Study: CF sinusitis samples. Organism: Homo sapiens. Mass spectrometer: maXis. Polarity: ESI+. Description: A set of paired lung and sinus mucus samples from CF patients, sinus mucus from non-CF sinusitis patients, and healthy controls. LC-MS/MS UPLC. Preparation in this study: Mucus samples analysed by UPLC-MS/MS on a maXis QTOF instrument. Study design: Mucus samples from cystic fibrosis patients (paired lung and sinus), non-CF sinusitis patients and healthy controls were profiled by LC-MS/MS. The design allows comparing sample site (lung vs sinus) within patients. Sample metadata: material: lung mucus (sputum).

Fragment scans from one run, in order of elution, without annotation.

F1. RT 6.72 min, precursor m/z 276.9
134.9 (33) 143.1 (27) 144.9 (31) 148.1 (26) 149.0 (100) 153.0 (35) 158.9 (28) 160.9 (29) 162.9 (40) 171.0 (36) 180.9 (27) 182.9 (27) 182.9 (26) 194.9 (26) 197.1 (19) 199.0 (36) 201.9 (35) 216.9 (28) 217.9 (22) 220.9 (31) 222.9 (41) 223.0 (32) 223.4 (23) 226.0 (42) 230.5 (24) 230.9 (38) 232.2 (17) 234.9 (33) 235.0 (31) 240.4 (35) 242.8 (49) 243.9 (34) 253.0 (27) 254.9 (21) 267.0 (35) 268.4 (28)

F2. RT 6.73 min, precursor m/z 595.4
199.4 (11) 232.1 (13) 245.2 (19) 247.2 (18) 255.1 (12) 262.1 (8) 298.9 (10) 313.2 (11) 317.1 (9) 317.2 (11) 319.2 (8) 319.2 (9) 324.9 (12) 367.9 (8) 388.0 (10) 388.8 (6) 388.9 (16) 403.2 (8) 406.3 (16) 412.8 (9) 435.0 (7) 438.5 (9) 438.7 (5) 452.0 (17) 466.8 (15) 473.3 (8) 474.3 (4) 490.8 (11) 501.9 (7) 512.8 (12) 519.8 (8) 526.8 (7) 530.0 (8) 533.8 (9) 595.4 (100) 595.7 (6)

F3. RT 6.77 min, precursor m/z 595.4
167.1 (12) 184.1 (11) 235.1 (9) 236.9 (9) 262.9 (12) 310.3 (12) 357.2 (15) 370.8 (11) 380.3 (10) 395.3 (11) 408.8 (10) 413.3 (12) 434.9 (15) 438.9 (7) 438.9 (9) 447.0 (8) 448.8 (8) 450.8 (17) 452.3 (16) 454.9 (7) 456.8 (8) 460.8 (9) 466.2 (11) 467.2 (9) 470.8 (10) 473.8 (15) 481.1 (12) 503.0 (9) 507.1 (12) 513.8 (12) 534.8 (8) 546.2 (8) 569.1 (8) 592.4 (8) 595.3 (11) 595.4 (100)

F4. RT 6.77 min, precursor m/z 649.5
159.0 (15) 207.1 (14) 251.1 (12) 262.9 (17) 281.0 (24) 296.9 (15) 317.3 (16) 319.1 (15) 319.2 (14) 337.3 (10) 349.1 (14) 355.2 (9) 355.8 (22) 373.2 (12) 414.8 (13) 444.8 (23) 452.8 (10) 458.2 (19) 477.2 (21) 502.8 (16) 504.3 (17) 505.8 (15) 509.9 (20) 511.8 (20) 536.8 (23) 545.8 (9) 547.7 (24) 550.8 (24) 551.8 (17) 552.8 (21) 554.8 (26) 555.3 (11) 574.7 (11) 582.3 (16) 590.2 (14) 649.5 (100)

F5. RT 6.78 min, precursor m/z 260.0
117.9 (30) 123.0 (36) 132.9 (18) 134.0 (41) 134.9 (32) 137.0 (36) 144.0 (33) 162.9 (41) 173.9 (29) 179.0 (28) 182.9 (29) 183.0 (28) 194.9 (20) 195.9 (29) 198.9 (44) 200.9 (86) 203.9 (43) 212.9 (33) 217.9 (19) 218.9 (100) 224.9 (23) 229.9 (37) 231.9 (34) 232.8 (26) 234.9 (99) 235.0 (17) 235.3 (20) 235.9 (26) 236.9 (33) 236.9 (66) 237.9 (26) 238.9 (36) 252.9 (28) 255.0 (62) 255.9 (21) 256.0 (37)

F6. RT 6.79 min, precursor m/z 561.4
137.0 (3) 140.1 (5) 220.9 (5) 252.1 (5) 334.9 (4) 338.9 (5) 351.2 (5) 352.9 (4) 363.9 (6) 369.0 (6) 386.5 (7) 388.2 (5) 388.9 (5) 388.9 (3) 397.2 (5) 405.2 (6) 412.3 (6) 417.3 (8) 422.9 (3) 427.9 (5) 434.0 (5) 471.3 (6) 472.9 (3) 475.8 (3) 477.2 (3) 487.8 (6) 499.3 (4) 505.3 (4) 517.8 (4) 534.2 (6) 554.5 (3) 558.1 (3) 558.4 (4) 558.9 (3) 561.4 (100) 561.5 (5)

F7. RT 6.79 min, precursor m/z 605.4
129.5 (11) 139.9 (10) 220.2 (8) 229.7 (9) 260.9 (17) 330.9 (14) 374.9 (10) 380.9 (17) 392.3 (18) 393.4 (8) 394.4 (13) 419.1 (21) 419.2 (10) 422.8 (10) 434.2 (13) 444.8 (10) 457.9 (16) 459.3 (16) 465.8 (16) 473.4 (26) 486.8 (16) 489.5 (14) 492.8 (9) 495.1 (11) 498.2 (13) 514.8 (15) 515.8 (12) 540.3 (10) 549.8 (9) 565.1 (10) 569.5 (18) 578.2 (11) 580.3 (11) 589.4 (11) 603.3 (11) 605.4 (100)

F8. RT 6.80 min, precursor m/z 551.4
116.0 (11) 171.1 (12) 235.2 (11) 265.0 (14) 270.0 (8) 300.9 (9) 302.5 (18) 324.9 (10) 341.3 (11) 367.3 (13) 368.9 (9) 374.0 (12) 379.2 (11) 382.0 (9) 383.9 (7) 403.9 (13) 407.0 (13) 428.0 (11) 436.0 (12) 442.4 (9) 444.2 (12) 444.8 (7) 461.3 (9) 462.3 (9) 462.3 (9) 476.8 (7) 488.3 (9) 488.7 (16) 506.8 (13) 511.0 (18) 526.8 (8) 549.0 (13) 549.4 (10) 551.1 (10) 551.4 (100) 551.4 (13)

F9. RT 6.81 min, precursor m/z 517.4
197.1 (4) 205.1 (2) 206.9 (3) 214.9 (3) 244.0 (3) 265.3 (3) 289.1 (3) 291.2 (4) 306.9 (3) 312.8 (3) 316.9 (3) 326.1 (3) 355.8 (3) 360.0 (4) 362.8 (3) 363.2 (5) 372.8 (5) 388.9 (3) 390.9 (4) 402.9 (2) 404.8 (3) 404.8 (4) 423.2 (4) 430.8 (3) 438.8 (3) 444.5 (4) 463.1 (4) 463.3 (4) 470.8 (4) 472.8 (4) 498.8 (3) 500.8 (3) 517.3 (3) 517.4 (100) 517.5 (3) 517.5 (5)

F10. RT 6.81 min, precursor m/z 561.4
119.0 (6) 120.9 (7) 210.9 (6) 210.9 (5) 211.1 (7) 227.0 (7) 240.9 (5) 312.9 (9) 326.9 (8) 332.8 (6) 339.2 (7) 348.5 (7) 351.2 (9) 353.2 (13) 357.2 (4) 358.8 (6) 366.9 (11) 370.9 (8) 388.9 (9) 405.9 (5) 416.8 (6) 430.8 (4) 459.2 (10) 470.9 (3) 471.6 (4) 477.2 (8) 490.0 (11) 490.8 (7) 494.8 (5) 501.0 (10) 511.2 (7) 518.8 (5) 522.8 (8) 525.9 (6) 526.8 (8) 561.4 (100)

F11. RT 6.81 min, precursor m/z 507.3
104.1 (10) 135.0 (9) 142.1 (13) 159.0 (7) 184.1 (9) 185.0 (12) 188.9 (12) 243.1 (10) 259.1 (7) 276.9 (7) 302.1 (8) 324.9 (7) 342.4 (7) 344.9 (7) 350.9 (9) 368.9 (7) 370.9 (17) 375.8 (9) 375.8 (8) 379.0 (12) 384.9 (9) 388.9 (10) 392.8 (7) 396.9 (8) 399.9 (9) 400.3 (11) 401.2 (8) 422.5 (8) 422.8 (7) 423.2 (10) 452.2 (9) 457.9 (10) 461.3 (8) 474.3 (8) 481.2 (9) 507.3 (100)

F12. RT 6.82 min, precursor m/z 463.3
136.9 (16) 153.1 (18) 173.1 (16) 181.0 (15) 189.1 (16) 200.9 (18) 243.1 (19) 251.1 (27) 267.0 (18) 279.9 (11) 289.9 (16) 292.3 (12) 292.9 (20) 303.9 (14) 323.9 (20) 332.2 (14) 334.9 (12) 337.2 (12) 341.0 (16) 343.8 (13) 351.5 (23) 365.1 (11) 366.5 (11) 370.9 (24) 374.8 (11) 377.2 (10) 378.2 (12) 391.2 (10) 398.9 (14) 416.0 (13) 426.2 (16) 432.8 (13) 437.3 (19) 441.3 (21) 460.6 (13) 463.3 (100)

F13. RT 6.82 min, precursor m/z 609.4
104.1 (25) 108.0 (17) 210.1 (21) 254.9 (32) 274.9 (21) 288.0 (16) 317.9 (22) 332.9 (20) 406.8 (23) 409.8 (31) 419.3 (23) 425.0 (14) 426.8 (18) 428.8 (17) 432.9 (16) 434.9 (18) 435.4 (14) 447.9 (15) 465.4 (21) 471.8 (14) 478.8 (19) 484.3 (22) 489.8 (15) 496.9 (15) 512.1 (15) 512.3 (20) 515.9 (24) 525.1 (32) 532.8 (13) 541.2 (23) 543.2 (13) 544.8 (13) 605.4 (20) 606.5 (17) 607.4 (20) 609.4 (100)

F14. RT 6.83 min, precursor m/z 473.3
134.9 (5) 137.1 (6) 161.0 (5) 200.1 (11) 212.2 (6) 218.9 (8) 219.0 (6) 224.9 (9) 238.4 (7) 264.3 (5) 289.1 (8) 296.0 (6) 310.9 (5) 330.4 (6) 336.9 (5) 336.9 (5) 338.2 (6) 339.2 (7) 341.9 (4) 343.2 (8) 364.1 (6) 393.8 (7) 398.8 (8) 399.8 (6) 404.8 (6) 404.9 (5) 405.2 (6) 406.3 (7) 413.3 (4) 418.8 (7) 445.2 (7) 452.3 (7) 460.0 (5) 471.6 (5) 473.3 (100) 473.4 (11)

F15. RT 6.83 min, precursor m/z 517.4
161.1 (5) 261.1 (7) 313.9 (8) 341.2 (6) 356.8 (8) 358.7 (10) 360.8 (8) 371.8 (7) 388.9 (7) 393.5 (8) 395.9 (6) 399.8 (10) 402.8 (6) 404.5 (10) 408.9 (6) 410.8 (8) 427.9 (4) 432.1 (7) 434.9 (7) 435.2 (10) 438.9 (5) 440.9 (5) 444.0 (10) 444.9 (6) 445.3 (8) 446.8 (7) 448.8 (5) 451.3 (4) 452.9 (7) 454.8 (6) 457.8 (5) 461.6 (10) 471.3 (6) 472.8 (6) 502.3 (7) 517.4 (100)

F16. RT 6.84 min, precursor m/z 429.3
129.0 (13) 138.5 (16) 153.0 (10) 174.2 (16) 181.0 (11) 184.1 (9) 206.9 (10) 209.0 (18) 214.9 (10) 217.0 (10) 223.1 (12) 239.9 (15) 261.1 (15) 267.2 (12) 275.2 (10) 276.9 (12) 294.9 (10) 307.2 (11) 309.9 (15) 310.9 (14) 310.9 (13) 311.8 (13) 326.9 (13) 330.9 (11) 335.8 (9) 339.4 (11) 349.9 (12) 362.4 (11) 365.8 (11) 368.9 (12) 370.8 (10) 371.9 (13) 386.2 (14) 427.2 (10) 427.3 (12) 429.3 (100)

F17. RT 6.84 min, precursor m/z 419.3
163.0 (16) 171.1 (26) 188.9 (21) 218.1 (20) 221.1 (17) 228.9 (15) 240.9 (23) 279.1 (20) 285.9 (17) 294.1 (17) 295.1 (16) 298.9 (23) 300.8 (16) 302.9 (17) 303.9 (18) 310.9 (17) 318.9 (22) 327.9 (21) 332.9 (21) 334.2 (17) 334.5 (20) 337.2 (23) 339.2 (21) 344.9 (22) 346.9 (18) 350.9 (16) 352.9 (27) 356.6 (17) 358.4 (30) 359.4 (30) 362.6 (19) 373.9 (19) 397.2 (18) 397.5 (17) 417.2 (17) 419.3 (100)

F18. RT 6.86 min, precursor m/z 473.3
136.9 (10) 193.1 (10) 200.1 (6) 202.1 (12) 269.1 (7) 276.9 (11) 300.9 (5) 301.1 (8) 314.9 (11) 321.2 (7) 330.9 (9) 350.2 (7) 368.9 (4) 374.9 (10) 378.9 (8) 380.8 (8) 382.0 (11) 388.9 (7) 393.8 (6) 393.9 (6) 398.4 (3) 401.6 (14) 405.2 (17) 407.8 (12) 410.8 (8) 414.9 (6) 415.8 (10) 429.7 (5) 431.1 (4) 434.9 (9) 444.9 (6) 445.2 (4) 460.7 (8) 473.1 (6) 473.3 (100) 473.7 (3)

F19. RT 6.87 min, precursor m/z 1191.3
124.1 (12) 265.0 (7) 270.3 (100) 271.3 (42) 272.3 (13) 274.0 (6) 559.3 (5) 922.0 (10) 922.0 (7) 922.0 (12) 923.0 (12) 924.0 (5) 993.6 (10) 1051.7 (7) 1057.1 (6) 1063.6 (5) 1084.4 (6) 1088.5 (4)

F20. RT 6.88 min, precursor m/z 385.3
112.1 (29) 119.1 (18) 167.1 (17) 186.9 (13) 188.9 (22) 217.1 (22) 234.9 (27) 256.9 (8) 271.3 (13) 278.9 (18) 279.9 (18) 299.9 (32) 307.8 (24) 312.9 (23) 317.0 (25) 320.0 (17) 324.2 (21) 327.9 (27) 328.9 (14) 329.9 (25) 330.9 (13) 336.9 (7) 346.9 (23) 347.1 (17) 385.2 (13) 385.3 (100)

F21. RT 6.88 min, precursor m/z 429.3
133.1 (23) 153.0 (27) 159.0 (21) 162.9 (31) 270.9 (34) 274.9 (24) 276.9 (42) 277.9 (21) 292.9 (24) 294.9 (30) 296.9 (32) 297.3 (24) 298.4 (21) 298.9 (21) 309.3 (25) 310.3 (21) 316.9 (24) 318.9 (23) 324.3 (35) 327.9 (24) 329.2 (24) 333.3 (29) 333.4 (28) 341.2 (21) 345.8 (21) 346.9 (23) 352.4 (34) 359.9 (23) 365.9 (38) 368.1 (22) 374.5 (31) 380.2 (26) 380.8 (26) 389.9 (26) 406.2 (23) 429.3 (100)

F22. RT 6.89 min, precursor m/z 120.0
103.1 (40) 105.0 (18) 106.1 (100) 116.9 (46)

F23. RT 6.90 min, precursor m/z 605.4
104.1 (12) 211.0 (8) 233.1 (14) 233.6 (1) 261.0 (11) 307.3 (7) 325.2 (10) 333.0 (7) 334.2 (9) 394.1 (11) 422.8 (4) 424.9 (9) 430.8 (13) 439.0 (3) 439.2 (3) 458.9 (5) 459.2 (9) 462.9 (6) 474.5 (10) 477.8 (3) 488.8 (12) 492.3 (12) 500.9 (12) 506.3 (4) 507.8 (13) 508.9 (5) 511.8 (13) 514.9 (8) 547.0 (10) 559.8 (4) 566.8 (9) 586.4 (8) 603.0 (4) 605.1 (10) 605.3 (11) 605.4 (100)

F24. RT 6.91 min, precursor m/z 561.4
139.1 (11) 266.9 (7) 288.9 (7) 292.9 (8) 302.3 (12) 308.9 (11) 311.6 (14) 312.9 (14) 314.8 (6) 332.9 (13) 354.9 (14) 370.9 (8) 381.1 (9) 391.0 (12) 402.8 (10) 404.9 (9) 435.2 (11) 440.3 (8) 443.8 (11) 447.9 (10) 448.3 (10) 449.0 (9) 458.0 (7) 458.8 (8) 463.4 (9) 466.8 (12) 472.8 (7) 479.8 (9) 483.2 (8) 488.8 (8) 492.8 (6) 505.9 (6) 514.8 (7) 519.8 (8) 555.8 (7) 561.4 (100)

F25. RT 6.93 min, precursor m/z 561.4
123.1 (6) 209.1 (7) 237.1 (7) 240.9 (6) 243.1 (5) 312.9 (9) 321.5 (9) 322.1 (6) 323.2 (6) 332.9 (7) 342.9 (5) 353.9 (7) 373.9 (7) 378.9 (6) 385.2 (7) 386.3 (8) 389.9 (5) 416.9 (6) 424.5 (8) 425.8 (9) 428.2 (5) 433.1 (5) 434.2 (6) 440.8 (10) 443.0 (10) 447.8 (7) 449.8 (7) 455.8 (6) 456.3 (7) 456.8 (5) 477.5 (8) 479.1 (6) 507.5 (9) 511.2 (6) 522.8 (6) 561.4 (100)

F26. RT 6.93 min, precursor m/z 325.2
103.1 (29) 138.5 (34) 158.9 (10) 162.5 (37) 184.9 (33) 186.2 (29) 206.9 (6) 214.9 (35) 218.9 (16) 218.9 (28) 219.1 (37) 221.9 (18) 226.9 (30) 234.9 (28) 236.9 (21) 242.9 (26) 243.2 (16) 244.5 (18) 244.9 (27) 245.9 (32) 247.9 (35) 252.9 (20) 262.9 (100) 265.9 (8) 268.4 (24) 270.9 (17) 278.9 (29) 280.9 (32) 290.6 (6) 290.9 (24) 291.0 (6) 300.4 (26) 309.2 (23) 313.6 (22) 321.9 (8) 322.0 (8)

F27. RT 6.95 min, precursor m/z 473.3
165.1 (2) 181.0 (6) 219.0 (6) 221.1 (9) 263.1 (6) 266.1 (5) 270.8 (2) 280.3 (3) 281.9 (7) 283.2 (4) 292.9 (7) 302.9 (7) 336.9 (5) 351.1 (5) 360.9 (4) 368.9 (7) 371.4 (6) 374.9 (5) 376.9 (5) 380.9 (8) 388.9 (5) 389.9 (5) 398.9 (8) 405.2 (4) 407.2 (5) 417.3 (4) 417.8 (8) 418.4 (2) 418.8 (2) 425.8 (5) 444.3 (7) 455.4 (4) 473.3 (100) 473.4 (3)

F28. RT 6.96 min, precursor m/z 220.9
52.0 (5) 98.0 (16) 98.0 (56) 108.1 (42) 116.9 (34) 122.9 (47) 132.0 (39) 134.9 (36) 139.0 (45) 141.0 (79) 144.0 (51) 144.9 (52) 153.0 (44) 153.9 (37) 154.9 (36) 159.0 (59) 162.9 (35) 165.0 (56) 171.0 (31) 177.0 (100) 181.0 (30) 181.9 (28) 197.9 (34) 203.1 (52) 217.0 (29)

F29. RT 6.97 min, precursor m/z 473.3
129.1 (9) 147.0 (9) 193.0 (9) 196.1 (10) 202.1 (5) 242.7 (9) 242.9 (8) 271.9 (9) 298.9 (5) 304.8 (5) 315.2 (10) 329.2 (6) 331.9 (10) 332.9 (6) 366.0 (11) 368.3 (6) 369.1 (6) 370.2 (6) 372.2 (5) 376.9 (8) 390.8 (8) 393.9 (7) 413.8 (5) 414.8 (10) 415.3 (8) 417.8 (11) 418.3 (7) 423.2 (10) 432.9 (8) 435.1 (6) 448.9 (6) 455.9 (7) 471.3 (12) 473.3 (6) 473.3 (100) 473.4 (7)

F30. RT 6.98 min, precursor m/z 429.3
91.0 (11) 97.1 (13) 101.0 (13) 181.0 (10) 184.1 (16) 199.0 (15) 209.1 (14) 214.0 (11) 223.2 (11) 258.0 (11) 260.0 (13) 263.2 (10) 272.9 (15) 275.0 (11) 293.4 (11) 294.9 (21) 304.4 (13) 307.2 (13) 311.3 (15) 312.3 (11) 329.9 (13) 330.9 (12) 343.2 (13) 350.9 (12) 352.8 (12) 352.9 (14) 358.4 (18) 361.1 (16) 366.9 (13) 367.2 (11) 370.9 (11) 372.8 (18) 386.3 (12) 419.2 (10) 429.1 (11) 429.3 (100)

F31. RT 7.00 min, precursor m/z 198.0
86.4 (11) 116.9 (22) 122.9 (31) 134.9 (17) 139.0 (19) 139.8 (13) 141.0 (100) 141.4 (8) 148.9 (18) 151.0 (42) 153.0 (39) 153.5 (5) 156.0 (17) 157.0 (60) 158.0 (17) 159.0 (66) 160.3 (4) 165.0 (26) 169.0 (15) 174.8 (20) 175.0 (72) 176.0 (62) 177.0 (55) 178.0 (10) 189.0 (19) 194.9 (16) 195.0 (34) 195.9 (20)

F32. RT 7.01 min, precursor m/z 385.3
118.9 (20) 136.9 (22) 152.2 (3) 174.9 (29) 181.1 (28) 218.9 (24) 220.9 (29) 224.1 (24) 244.2 (9) 250.9 (34) 256.9 (37) 258.9 (10) 259.6 (16) 271.0 (31) 276.9 (22) 281.0 (21) 288.9 (35) 296.9 (29) 296.9 (39) 312.4 (26) 327.2 (25) 327.9 (11) 331.9 (32) 334.9 (22) 336.2 (30) 340.4 (33) 356.9 (31) 357.5 (38) 360.2 (22) 367.9 (23) 368.9 (34) 382.8 (19) 383.0 (16) 385.3 (100)

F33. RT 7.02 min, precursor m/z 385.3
194.9 (24) 196.9 (11) 214.9 (25) 220.1 (26) 225.4 (23) 262.8 (21) 266.9 (27) 272.9 (17) 277.9 (29) 280.9 (17) 288.9 (14) 289.0 (11) 294.9 (22) 295.2 (7) 296.9 (19) 296.9 (23) 297.9 (17) 298.3 (12) 306.9 (18) 310.9 (18) 318.8 (16) 330.9 (16) 332.9 (20) 336.9 (16) 337.3 (21) 337.3 (9) 337.6 (5) 338.0 (8) 339.0 (11) 339.9 (29) 341.9 (21) 347.9 (22) 352.0 (23) 357.2 (23) 385.3 (100) 385.3 (17)

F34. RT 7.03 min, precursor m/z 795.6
184.1 (63) 187.1 (31) 271.0 (15) 283.1 (25) 288.9 (26) 392.3 (19) 448.8 (17) 496.4 (24) 510.9 (18) 586.7 (37) 606.6 (49) 608.6 (15) 621.2 (37) 631.8 (35) 640.7 (21) 651.5 (29) 656.7 (18) 657.2 (35) 663.8 (18) 664.8 (21) 681.2 (27) 687.7 (41) 688.7 (26) 689.8 (18) 697.7 (16) 707.2 (26) 707.8 (23) 712.7 (27) 729.1 (24) 735.5 (24) 735.8 (15) 736.6 (24) 738.5 (21) 759.2 (29) 795.4 (17) 795.5 (100)

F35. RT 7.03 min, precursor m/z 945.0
120.1 (64) 240.1 (53) 421.2 (57) 537.0 (65) 602.7 (67) 668.4 (54) 708.3 (43) 716.5 (17) 718.9 (19) 734.7 (58) 749.7 (43) 776.1 (46) 791.8 (78) 796.2 (60) 812.7 (46) 813.7 (66) 842.4 (54) 844.0 (42) 844.7 (57) 847.6 (60) 896.9 (25) 928.7 (48) 928.9 (31) 929.0 (24) 945.0 (92) 945.0 (100)

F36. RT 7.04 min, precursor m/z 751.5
125.0 (52) 131.1 (52) 184.1 (54) 185.1 (41) 438.8 (27) 474.8 (41) 475.8 (39) 486.8 (56) 569.7 (33) 586.5 (28) 609.5 (35) 609.8 (33) 613.3 (35) 618.7 (31) 623.7 (47) 627.3 (55) 633.7 (52) 636.1 (43) 636.8 (32) 640.8 (34) 642.4 (35) 653.2 (42) 654.3 (29) 654.8 (36) 656.8 (25) 665.8 (27) 667.5 (28) 685.8 (25) 689.4 (33) 689.7 (33) 694.7 (28) 710.5 (33) 748.6 (44) 748.7 (28) 749.6 (31) 751.5 (100)

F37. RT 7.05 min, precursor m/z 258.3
137.1 (39) 139.0 (31) 145.0 (24) 148.9 (39) 154.4 (7) 160.9 (35) 173.9 (6) 173.9 (41) 185.9 (35) 188.0 (44) 190.1 (37) 194.9 (35) 197.3 (35) 198.9 (64) 199.9 (28) 200.0 (33) 200.9 (83) 201.4 (28) 202.3 (22) 212.9 (33) 213.9 (43) 216.9 (21) 218.9 (25) 219.9 (34) 222.9 (38) 224.9 (37) 234.9 (84) 236.9 (100) 240.6 (5) 241.4 (14) 251.4 (30) 253.0 (36) 255.0 (41) 255.0 (30) 256.3 (26)

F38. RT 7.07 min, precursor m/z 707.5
132.1 (13) 135.0 (8) 184.1 (20) 227.0 (7) 263.1 (7) 308.3 (11) 312.9 (7) 345.1 (7) 350.2 (6) 351.2 (18) 378.2 (8) 414.8 (7) 487.8 (8) 522.8 (8) 547.2 (9) 550.8 (7) 558.8 (8) 568.8 (4) 578.7 (11) 590.8 (8) 598.9 (6) 606.7 (11) 608.8 (13) 612.8 (13) 614.8 (11) 626.7 (8) 634.8 (10) 637.8 (5) 657.7 (5) 670.7 (8) 702.2 (5) 705.4 (9) 707.4 (4) 707.5 (100) 707.7 (5) 707.9 (4)

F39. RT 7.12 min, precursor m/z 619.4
293.2 (6) 296.0 (4) 309.2 (4) 327.2 (3) 350.9 (5) 351.9 (3) 364.9 (4) 367.0 (4) 376.3 (6) 392.9 (4) 404.9 (3) 425.3 (5) 428.2 (4) 444.8 (11) 448.9 (6) 457.0 (7) 462.8 (4) 472.9 (6) 474.3 (5) 479.9 (5) 487.2 (5) 510.1 (5) 516.8 (6) 520.0 (5) 540.0 (6) 553.8 (7) 556.8 (4) 558.0 (4) 558.2 (5) 575.1 (4) 582.7 (4) 596.1 (3) 597.1 (5) 617.9 (6) 619.3 (4) 619.4 (100)

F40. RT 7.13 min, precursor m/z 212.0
108.0 (62) 115.0 (26) 127.1 (46) 134.0 (43) 134.9 (46) 138.1 (33) 142.0 (39) 143.0 (54) 143.9 (100) 151.0 (38) 153.0 (38) 159.0 (35) 169.9 (39) 171.0 (46) 173.0 (47) 177.0 (43) 180.4 (43) 187.0 (43) 194.9 (40) 195.9 (28) 196.9 (34)
